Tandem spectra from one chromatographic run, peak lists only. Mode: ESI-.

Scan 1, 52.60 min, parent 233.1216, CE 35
strong (>30%): 215.1772

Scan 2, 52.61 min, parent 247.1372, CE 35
strong (>30%): 229.1010

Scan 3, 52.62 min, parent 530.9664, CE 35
strong (>30%): 268.8455 331.2296 456.9819 463.5314 484.5538 485.4642 494.5316 512.0296 513.1019
medium (5-30%): 263.8545 358.8341 426.6904 434.9085 461.2819

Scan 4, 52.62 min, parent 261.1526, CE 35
strong (>30%): 243.1991
weak (<5%): 245.1281

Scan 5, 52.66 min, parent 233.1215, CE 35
strong (>30%): 215.1459
weak (<5%): 233.1188

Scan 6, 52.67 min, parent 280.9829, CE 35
strong (>30%): 235.1831 236.9518 262.9714 265.0594
weak (<5%): 96.9060 135.9380 193.0714 215.1663 249.0617

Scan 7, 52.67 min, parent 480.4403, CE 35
strong (>30%): 331.2943 434.1241 436.0037 437.1425 440.6516 444.0251 462.2425 470.6650
medium (5-30%): 239.2048 276.0355 358.1931 435.1175 450.8958 461.1884

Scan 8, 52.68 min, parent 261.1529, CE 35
strong (>30%): 243.1229
weak (<5%): 187.1406 192.9507 245.1317

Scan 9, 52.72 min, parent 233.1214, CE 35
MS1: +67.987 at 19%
strong (>30%): 215.1450
weak (<5%): 217.1514

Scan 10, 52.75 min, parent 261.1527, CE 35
strong (>30%): 243.2072
weak (<5%): 199.0086 215.0237 245.2462

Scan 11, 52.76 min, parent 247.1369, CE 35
strong (>30%): 229.2267

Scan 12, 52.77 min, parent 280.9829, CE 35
strong (>30%): 235.0732 237.0627 263.1243 265.1646
medium (5-30%): 261.0739
weak (<5%): 193.2334 213.1950 239.2311 245.3054 277.2854

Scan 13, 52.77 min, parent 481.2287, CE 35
strong (>30%): 269.0981 279.1957 281.1815 435.2828 437.4432 445.1991 458.6523 461.1277 463.0115
medium (5-30%): 144.9323 317.1523 375.1557 407.2794 441.0285

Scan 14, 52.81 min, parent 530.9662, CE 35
strong (>30%): 168.9947 231.1746 269.2334 281.1397 468.4412 484.3726 485.0876 494.0598 512.5627
medium (5-30%): 330.8934 381.2278 487.6636 491.1209 494.8576

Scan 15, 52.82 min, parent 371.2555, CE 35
strong (>30%): 200.1372 353.2839
medium (5-30%): 186.1319 281.0291 307.2212 309.0161 309.6980 311.2278 315.9765 325.0595 326.9312 328.0365 335.0670 337.1845

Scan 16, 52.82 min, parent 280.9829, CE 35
strong (>30%): 235.0815 236.8884 263.1382 265.1444
medium (5-30%): 177.0296 213.0818 218.1685 221.0795 222.9308 249.1365 253.1169
weak (<5%): 208.9556 232.9375 239.2086

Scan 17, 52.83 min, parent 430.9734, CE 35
strong (>30%): 169.0632 281.1561 283.2835 363.1077 373.2051 385.1791 385.9311 412.2453 413.1701
medium (5-30%): 242.1996 371.0171 379.8213 384.0644 389.3839

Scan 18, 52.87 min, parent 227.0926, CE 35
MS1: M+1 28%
strong (>30%): 139.1236 183.0155 209.0766
medium (5-30%): 165.0150
weak (<5%): 126.8819 167.0308 197.1544 207.1440 211.1041

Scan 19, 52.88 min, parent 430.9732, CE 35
strong (>30%): 281.1662 385.1573 386.2459 387.2361 411.1186 413.3448
medium (5-30%): 142.8941 163.1314 303.3471 327.0580 330.3450 394.8826 414.4148 426.7735

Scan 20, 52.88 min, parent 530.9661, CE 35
strong (>30%): 281.0381 331.1298 432.3309 469.5114 484.9223 487.4438 507.7365 513.2198
medium (5-30%): 369.0033 371.2786 442.3105 445.4225 499.9655 512.0856

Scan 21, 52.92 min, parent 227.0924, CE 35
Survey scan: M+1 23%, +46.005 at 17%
strong (>30%): 139.0886 183.0718 209.0235
medium (5-30%): 165.1409
weak (<5%): 125.1234 152.8662 168.9606 180.9105 211.1722

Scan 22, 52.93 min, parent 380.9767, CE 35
strong (>30%): 334.2522 335.1103 336.8320 340.9893 353.3805 361.0454 362.2084 363.1839 371.2229
medium (5-30%): 204.9872 217.8798 231.1145 312.8731 344.2267

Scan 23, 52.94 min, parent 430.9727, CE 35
strong (>30%): 384.8297 385.4320 386.8324 411.5056 412.7075 421.3510
medium (5-30%): 243.0238 341.3895 357.3737 359.1687 384.1831 388.3332 413.3341 416.1288

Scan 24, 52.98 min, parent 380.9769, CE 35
strong (>30%): 319.2547 334.9957 337.2593 362.0789 363.2556
medium (5-30%): 168.9845 263.8242 292.0590 305.0745 323.1479 324.1870 333.2741 339.1513 361.1538

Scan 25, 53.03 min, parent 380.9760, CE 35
strong (>30%): 167.1159 301.1101 312.8282 353.1300 363.3181
medium (5-30%): 138.9687 231.0572 284.9817 297.1588 318.3725 319.3511 334.3044 362.3682 364.0857

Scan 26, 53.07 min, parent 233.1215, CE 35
strong (>30%): 215.0643
weak (<5%): 189.0134 217.1838

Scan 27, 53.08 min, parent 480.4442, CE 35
strong (>30%): 281.2202 333.3585 433.8425 434.9948 437.0336 439.8782 444.0779 462.3871
medium (5-30%): 169.0391 386.3179 437.8307 445.4186 450.8094 471.2564

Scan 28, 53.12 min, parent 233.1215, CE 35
strong (>30%): 215.1823
weak (<5%): 217.1923 233.1178

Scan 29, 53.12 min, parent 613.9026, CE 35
strong (>30%): 524.0525 560.0128 567.4888 573.8621 588.9810 591.1566 595.4202
medium (5-30%): 214.9469 346.3073 521.3418 522.8089 561.1804 569.3388 596.0648

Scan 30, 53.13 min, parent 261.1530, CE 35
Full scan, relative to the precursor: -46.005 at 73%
strong (>30%): 243.2252
weak (<5%): 214.9494 217.0081 244.9908

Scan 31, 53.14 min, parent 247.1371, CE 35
strong (>30%): 229.1749
weak (<5%): 203.0257

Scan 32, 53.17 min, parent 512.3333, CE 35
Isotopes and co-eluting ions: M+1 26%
strong (>30%): 325.2719 339.3538
medium (5-30%): 466.1568 493.5807
weak (<5%): 172.0664 452.2062 476.1074 494.3435

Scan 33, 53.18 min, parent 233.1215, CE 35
strong (>30%): 215.1268
weak (<5%): 217.1098

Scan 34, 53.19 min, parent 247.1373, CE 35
strong (>30%): 229.1172
weak (<5%): 202.9780 231.1676

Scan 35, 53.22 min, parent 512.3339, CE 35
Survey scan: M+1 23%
strong (>30%): 325.2432 339.2632
weak (<5%): 308.1335 466.0433 492.8861 494.0669

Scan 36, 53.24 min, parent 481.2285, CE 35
strong (>30%): 281.0877 331.0311 351.2725 385.1165 401.0175 418.7713 435.2738 441.1206 445.3814 446.2163 462.2471 463.9390
medium (5-30%): 223.0570 393.7758

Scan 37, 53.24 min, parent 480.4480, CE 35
strong (>30%): 169.0892 181.1513 280.9878 311.1029 331.8479 375.8170 384.1734 394.3488 397.3566 434.6745 436.4259 437.4666 443.8535 450.1049

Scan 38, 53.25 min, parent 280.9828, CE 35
strong (>30%): 237.1495 263.2368 265.1023
medium (5-30%): 234.1173 235.2027 252.9019 262.0790
weak (<5%): 148.9248 164.9422 182.1430 183.0407 193.0535 239.8134 261.0177

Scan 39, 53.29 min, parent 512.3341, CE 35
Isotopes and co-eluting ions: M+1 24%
strong (>30%): 325.3080 339.2490
medium (5-30%): 494.2156
weak (<5%): 186.0875

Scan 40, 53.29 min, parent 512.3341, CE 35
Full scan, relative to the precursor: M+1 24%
strong (>30%): 325.2308 326.3109 339.3390 340.1954 466.9876
medium (5-30%): 251.1097 409.1055 468.9001 469.5179 478.2341 485.0344 494.9320
weak (<5%): 491.9975 503.7593

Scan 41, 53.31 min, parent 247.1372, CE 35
strong (>30%): 229.1218
weak (<5%): 231.1902

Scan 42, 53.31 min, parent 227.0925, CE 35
strong (>30%): 139.0918 183.1504 209.0296
medium (5-30%): 185.0410
weak (<5%): 129.1526 142.9286 159.1292 166.8852 197.2381 207.0063 210.8891

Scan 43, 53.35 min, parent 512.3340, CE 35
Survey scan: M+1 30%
strong (>30%): 326.3514 340.3704
medium (5-30%): 453.2680 467.3059 469.1299 485.0513 493.2747 495.1987
weak (<5%): 341.3522 433.4047 441.0868 455.2834 473.2012 478.4647

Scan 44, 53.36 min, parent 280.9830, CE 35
strong (>30%): 234.9727 236.9777 263.2042 265.1058
medium (5-30%): 209.0546 239.1206 261.1724
weak (<5%): 163.0186 191.1365 193.1880 196.0989 201.0015 219.2499 223.0286

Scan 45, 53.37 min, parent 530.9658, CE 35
strong (>30%): 273.7015 281.2816 331.0433 381.2059 397.0865 485.3011 487.3231 512.4443
medium (5-30%): 425.4549 432.3162 434.8267 484.4528 486.1015 502.6894

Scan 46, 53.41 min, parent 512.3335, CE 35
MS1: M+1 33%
strong (>30%): 325.3127 326.3729 339.2695 340.3835
medium (5-30%): 449.2857 454.0897 467.4649 485.9197 490.8472 492.9658 495.2481
weak (<5%): 308.3792 445.1975 468.9338

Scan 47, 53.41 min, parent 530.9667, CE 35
strong (>30%): 280.8183 330.9138 484.3312 485.1609 487.4117 513.0036
medium (5-30%): 237.0925 373.3329 418.1077 434.2878 469.3491 491.9095 494.0473 503.4987

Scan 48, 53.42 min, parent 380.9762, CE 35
strong (>30%): 335.2116 362.3017 363.1509
medium (5-30%): 120.9539 212.0901 231.0462 232.1089 307.1682 312.8737 336.4066 337.0608 345.2574 353.4058 364.9841

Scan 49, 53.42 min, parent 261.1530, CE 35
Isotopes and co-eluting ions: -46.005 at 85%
strong (>30%): 243.1173
weak (<5%): 217.0912

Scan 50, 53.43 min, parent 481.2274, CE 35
strong (>30%): 333.2146 381.0687 385.0274 434.9925 437.1980 445.3603 447.4051 462.9822
medium (5-30%): 179.9153 210.9403 252.9954 280.9125 287.0586 421.3572

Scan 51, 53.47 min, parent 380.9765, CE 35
strong (>30%): 285.0200 335.1797 336.3221 337.2313 362.3150 363.2987
medium (5-30%): 119.1088 168.8030 293.2254 296.9240 331.0911 338.0850 345.1222 358.1462

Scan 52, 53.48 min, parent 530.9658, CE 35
strong (>30%): 280.9922 512.9680
medium (5-30%): 219.0363 301.2282 331.1082 381.1036 388.8071 413.9942 462.8887 484.0129 485.2046 487.3871 507.9086 513.7118

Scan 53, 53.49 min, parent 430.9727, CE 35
strong (>30%): 183.1918 193.1394 287.2032 332.2072 343.2103 385.2038 387.0019 395.1108 413.1943 415.7776
medium (5-30%): 168.9998 335.2100 384.2949 411.1909

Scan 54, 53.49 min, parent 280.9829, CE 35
strong (>30%): 235.1288 237.1829 263.1444 265.0034
medium (5-30%): 177.1358 193.0444
weak (<5%): 96.9574 122.9896 178.9282 221.1450 238.0647 274.8863

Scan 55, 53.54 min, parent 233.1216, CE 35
strong (>30%): 215.1068
weak (<5%): 217.1391

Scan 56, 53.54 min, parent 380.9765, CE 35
strong (>30%): 119.0515 335.1010 337.1704 344.3260 345.2029 362.3560 363.1052
medium (5-30%): 169.0741 311.1188 313.2630 340.8006 343.0705 346.3270 353.0235

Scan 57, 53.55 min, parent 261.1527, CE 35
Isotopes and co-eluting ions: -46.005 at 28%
strong (>30%): 243.2349
weak (<5%): 214.9669 217.0554 245.1288

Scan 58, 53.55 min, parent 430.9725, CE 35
strong (>30%): 385.1813 387.2587 413.0711
medium (5-30%): 236.0732 280.8817 291.2529 299.1006 330.2839 362.8138 371.3461 386.1057 389.1964 409.8930 411.1125

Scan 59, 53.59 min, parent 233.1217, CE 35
strong (>30%): 215.1707
weak (<5%): 217.2004

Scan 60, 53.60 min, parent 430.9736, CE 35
strong (>30%): 280.9021 330.0378 387.4712 412.9688
medium (5-30%): 273.3146 327.1510 344.9590 353.3618 384.1527 385.1888 391.8459 395.1551 397.3647 410.9443

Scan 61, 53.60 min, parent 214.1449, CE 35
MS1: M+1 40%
strong (>30%): 153.0645 197.1874
medium (5-30%): 195.9688

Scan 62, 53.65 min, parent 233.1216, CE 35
strong (>30%): 215.1865

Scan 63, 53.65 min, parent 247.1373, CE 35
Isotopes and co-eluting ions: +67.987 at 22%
strong (>30%): 229.1646
weak (<5%): 203.1618

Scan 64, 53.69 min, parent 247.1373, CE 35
strong (>30%): 229.1842

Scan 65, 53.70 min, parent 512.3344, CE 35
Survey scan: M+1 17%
strong (>30%): 325.3135
medium (5-30%): 311.1130 339.4216 353.2722 367.0770 412.2299 440.2609 466.7499 468.0630 493.1719 493.8176 497.0580
weak (<5%): 366.0180 443.9622

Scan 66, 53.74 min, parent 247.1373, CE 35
strong (>30%): 229.1590
weak (<5%): 231.2423

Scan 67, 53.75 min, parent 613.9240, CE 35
strong (>30%): 595.2519
medium (5-30%): 391.3657 394.3126 497.2946 498.5142 499.9097 525.0701 538.4991 540.7593 553.4189 555.4564 558.6579 567.8717 593.8551

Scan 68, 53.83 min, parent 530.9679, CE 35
strong (>30%): 331.0670 356.3733 357.0129 383.1750 393.7586 445.9898 457.9733 485.1317 499.3420 511.1776 513.0104
medium (5-30%): 281.0701 487.1863 489.1027

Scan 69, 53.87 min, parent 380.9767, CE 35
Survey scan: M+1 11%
strong (>30%): 319.2986 335.3979 337.3535 361.1372 362.2836 363.2961
medium (5-30%): 169.2046 252.2345 267.3028 278.2508 297.3479 318.2088 322.2452 334.0839

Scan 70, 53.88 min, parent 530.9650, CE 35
strong (>30%): 465.9865 469.3657 485.0235 512.8643 513.5995
medium (5-30%): 219.1571 269.0465 281.0222 315.2852 330.9123 381.0848 428.2826 511.0141 526.3524

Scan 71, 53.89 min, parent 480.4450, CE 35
strong (>30%): 169.0551 281.0673 344.8511 432.7996 434.1471 435.0334 437.0270 441.0403 444.3067 445.1039 460.1630 461.2482 462.9596
medium (5-30%): 435.9228

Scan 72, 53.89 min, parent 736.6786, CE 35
strong (>30%): 561.3355 633.2952 669.2260 678.7529 685.4052 689.5682 690.8834 700.0330 717.1360 718.9187 719.6099
medium (5-30%): 643.9409

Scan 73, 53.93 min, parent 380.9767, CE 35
strong (>30%): 337.0649 362.2820 363.1265
medium (5-30%): 119.0786 168.9165 220.8378 312.9524 318.2122 331.2213 334.3780 335.0059 345.1214 348.4231 364.3929

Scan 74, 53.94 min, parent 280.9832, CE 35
strong (>30%): 237.0336 263.2365 265.0875
medium (5-30%): 235.1474 239.2590
weak (<5%): 87.0896 185.0957 222.9987 253.8566 260.8568

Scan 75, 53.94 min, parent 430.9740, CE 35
strong (>30%): 169.0616 177.0868 371.3850 385.1295 386.2320 411.1858
medium (5-30%): 281.0188 366.7267 369.0713 372.2473 384.3536 387.2950 412.8027 415.3117

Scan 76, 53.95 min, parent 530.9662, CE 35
strong (>30%): 281.1017 331.0062 485.1851 494.2275 495.2427 512.7534 513.7287
medium (5-30%): 287.0969 392.9245 430.3307 463.3669 469.0479 471.5102 486.4969

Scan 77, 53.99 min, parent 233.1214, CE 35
strong (>30%): 215.2147
weak (<5%): 217.1914

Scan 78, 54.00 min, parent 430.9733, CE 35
strong (>30%): 168.9707 281.0114 385.1022 412.9633
medium (5-30%): 138.9541 150.9077 187.2178 230.7422 282.7342 339.9750 387.3590 395.0828 404.3808 415.1120

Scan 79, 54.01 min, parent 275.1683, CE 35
strong (>30%): 257.1261
medium (5-30%): 230.8375 255.1860
weak (<5%): 229.0973 259.2188

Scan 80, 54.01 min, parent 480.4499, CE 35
strong (>30%): 434.1765 442.2690 444.0533 462.8615
medium (5-30%): 219.0171 230.9959 281.0259 330.6862 383.2305 405.9178 411.8196 436.6547 449.0580 461.4920

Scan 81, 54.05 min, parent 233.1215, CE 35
strong (>30%): 215.1761

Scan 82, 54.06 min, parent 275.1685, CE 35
strong (>30%): 257.0959
medium (5-30%): 231.0739
weak (<5%): 213.0768 259.2533

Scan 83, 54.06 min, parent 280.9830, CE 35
strong (>30%): 235.0718 237.1046 263.2097 265.0760
weak (<5%): 168.9343 183.0786 191.1833 207.9765 223.2249 240.9659 261.8134

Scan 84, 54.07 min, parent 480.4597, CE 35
strong (>30%): 281.1729 412.4052 434.0219 460.0849 461.9815 463.1299
medium (5-30%): 279.1344 331.3033 436.1542 437.1987 443.3384 449.9469 453.2206 461.1290

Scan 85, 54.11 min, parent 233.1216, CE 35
strong (>30%): 215.1700

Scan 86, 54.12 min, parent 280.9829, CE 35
strong (>30%): 237.1501 263.0576 265.1588
medium (5-30%): 235.1453
weak (<5%): 194.0841 195.1331 196.9510 209.1522 261.0289

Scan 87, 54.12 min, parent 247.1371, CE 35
strong (>30%): 229.0692
weak (<5%): 203.0754

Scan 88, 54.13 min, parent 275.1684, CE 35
strong (>30%): 257.2130
medium (5-30%): 230.9422
weak (<5%): 255.0953

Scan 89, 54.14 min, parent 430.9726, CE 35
strong (>30%): 384.2788 385.0143 386.1703 413.2323
medium (5-30%): 183.1234 281.2370 282.1298 295.2052 333.1782 334.1895 344.2142 387.0632 394.1168 412.2538

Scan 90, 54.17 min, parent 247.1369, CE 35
strong (>30%): 229.2534
weak (<5%): 231.1518

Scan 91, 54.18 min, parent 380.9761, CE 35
strong (>30%): 319.1545 334.9857 337.3564 363.2900
medium (5-30%): 169.0669 224.2716 230.9226 278.9111 334.1560 341.0880 345.2335 351.3997 362.3482 364.9749

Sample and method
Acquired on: LTQ-FT (Thermo Fisher Scientific)
Sample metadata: blank injection
Dataset: LC-MS analysis of parsley
